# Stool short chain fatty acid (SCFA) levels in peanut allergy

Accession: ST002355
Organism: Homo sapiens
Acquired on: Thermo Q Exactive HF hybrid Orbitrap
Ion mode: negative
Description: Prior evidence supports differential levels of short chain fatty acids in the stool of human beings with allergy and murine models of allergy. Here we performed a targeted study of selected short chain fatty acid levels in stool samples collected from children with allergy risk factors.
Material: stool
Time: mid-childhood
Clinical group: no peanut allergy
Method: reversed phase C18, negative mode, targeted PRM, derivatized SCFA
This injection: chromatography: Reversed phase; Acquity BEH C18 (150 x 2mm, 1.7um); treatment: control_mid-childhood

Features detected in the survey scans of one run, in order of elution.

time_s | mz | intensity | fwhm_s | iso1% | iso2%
470 | 316.097 | 1.3e4 | 3 | - | -
470 | 430.928 | 7.2e3 | 36 | - | -
470 | 202.960 | 7.2e3 | 37 | - | -
471 | 219.949 | 8.0e3 | 42 | - | -
471 | 154.989 | 6.7e3 | 10 | - | -
471 | 357.096 | 6.5e3 | 2 | - | -
471 | 291.082 | 9.9e3 | 11 | - | -
471 | 169.049 | 7.2e3 | 14 | - | -
471 | 464.878 | 6.4e3 | 6 | - | -
471 | 168.029 | 1.1e4 | 28 | - | -
471 | 256.894 | 6.4e3 | 4 | - | -
472 | 356.940 | 6.3e3 | 5 | - | -
472 | 425.125 | 9.0e3 | 7 | - | -
472 | 179.034 | 7.4e3 | 29 | - | -
472 | 308.144 | 2.3e4 | 3 | - | -
472 | 316.070 | 2.0e4 | 3 | - | -
472 | 339.126 | 1.4e4 | 11 | - | -
472 | 181.015 | 1.1e4 | 50 | - | -
472 | 403.878 | 7.4e3 | 8 | - | -
472 | 248.067 | 6.9e3 | 2 | - | -
472 | 187.060 | 6.5e3 | 12 | - | -
472 | 207.975 | 6.4e3 | 7 | - | -
472 | 313.165 | 6.1e3 | 7 | - | -
473 | 286.079 | 2.0e4 | 3 | - | -
473 | 174.996 | 1.6e4 | 17 | - | -
473 | 318.067 | 7.6e3 | 3 | - | -
473 | 215.066 | 7.0e3 | 10 | - | -
473 | 198.922 | 6.7e3 | 5 | - | -
473 | 305.125 | 1.6e4 | 3 | - | -
473 | 341.106 | 1.4e4 | 14 | - | -
473 | 273.062 | 8.2e3 | 1 | - | -
473 | 177.904 | 7.1e3 | 16 | - | -
473 | 309.869 | 7.7e3 | 2 | - | -
474 | 310.079 | 2.9e4 | 3 | - | -
474 | 283.060 | 1.7e4 | 3 | - | -
474 | 386.862 | 7.7e3 | 10 | - | -
474 | 164.045 | 6.6e3 | 4 | - | -
474 | 395.114 | 8.0e3 | 10 | - | -
474 | 426.848 | 6.3e3 | 11 | - | -
474 | 285.057 | 6.3e3 | 2 | - | -
475 | 298.129 | 1.4e4 | 13 | - | -
475 | 321.066 | 2.6e4 | 3 | - | -
475 | 236.103 | 7.4e3 | 31 | - | -
475 | 411.109 | 6.3e3 | 6 | - | -
475 | 187.941 | 6.8e3 | 4 | - | -
475 | 285.134 | 6.4e3 | 2 | - | -
476 | 202.116 | 2.0e4 | 10 | - | -
476 | 250.887 | 1.3e4 | 67 | - | -
476 | 223.091 | 1.0e4 | 3 | - | -
476 | 349.078 | 2.8e4 | 3 | - | -
476 | 354.070 | 1.5e4 | 3 | - | -
476 | 206.006 | 1.4e4 | 3 | - | -
476 | 184.024 | 1.2e4 | 3 | - | -
476 | 308.889 | 1.1e4 | 3 | - | -
476 | 201.014 | 1.1e4 | 4 | - | -
476 | 459.884 | 6.4e3 | 5 | - | -
476 | 322.059 | 1.6e4 | 3 | - | -
476 | 266.947 | 1.4e4 | 3 | - | -
477 | 175.992 | 1.6e4 | 3 | - | -
477 | 325.165 | 1.2e4 | 5 | - | -
477 | 220.072 | 1.2e4 | 4 | - | -
477 | 310.887 | 6.7e3 | 2 | - | -
477 | 325.111 | 1.7e4 | 15 | - | -
477 | 337.888 | 7.0e3 | 25 | - | -
477 | 357.101 | 7.7e3 | 7 | - | -
477 | 189.870 | 6.2e3 | 5 | - | -
478 | 314.873 | 1.0e4 | 47 | - | -
478 | 239.092 | 7.7e3 | 3 | - | -
478 | 197.081 | 7.2e3 | 3 | - | -
479 | 261.892 | 1.0e4 | 63 | - | -
479 | 299.095 | 2.5e4 | 6 | - | -
479 | 341.160 | 6.2e3 | 5 | - | -
479 | 185.081 | 2.0e4 | 10 | - | -
479 | 458.204 | 1.2e4 | 2 | - | -
479 | 309.152 | 8.7e3 | 26 | - | -
479 | 227.128 | 6.3e3 | 13 | - | -
479 | 186.112 | 6.2e3 | 23 | - | -
479 | 248.067 | 1.1e4 | 3 | - | -
479 | 214.144 | 6.2e3 | 15 | - | -
480 | 444.127 | 1.3e4 | 3 | - | -
480 | 198.922 | 6.7e3 | 3 | - | -
480 | 229.131 | 2.3e4 | 3 | - | -
480 | 318.874 | 1.1e4 | 34 | - | -
480 | 156.065 | 7.2e3 | 4 | - | -
480 | 266.994 | 6.5e3 | 16 | - | -
481 | 215.009 | 2.6e4 | 2 | - | -
481 | 335.093 | 1.8e4 | 2 | - | -
481 | 210.040 | 9.3e3 | 10 | - | -
481 | 174.914 | 1.7e4 | 14 | - | -
481 | 371.153 | 1.5e4 | 12 | - | -
481 | 438.873 | 1.1e4 | 3 | - | -
482 | 312.171 | 1.9e4 | 15 | - | -
482 | 330.898 | 1.6e4 | 1 | - | -
482 | 368.128 | 1.3e4 | 1 | - | -
482 | 228.959 | 1.2e4 | 4 | - | -
482 | 390.901 | 8.1e3 | 10 | - | -
482 | 264.077 | 2.3e4 | 4 | - | -
482 | 324.087 | 1.9e4 | 4 | - | -
482 | 411.145 | 1.9e4 | 14 | - | -
482 | 210.936 | 1.4e4 | 10 | - | -
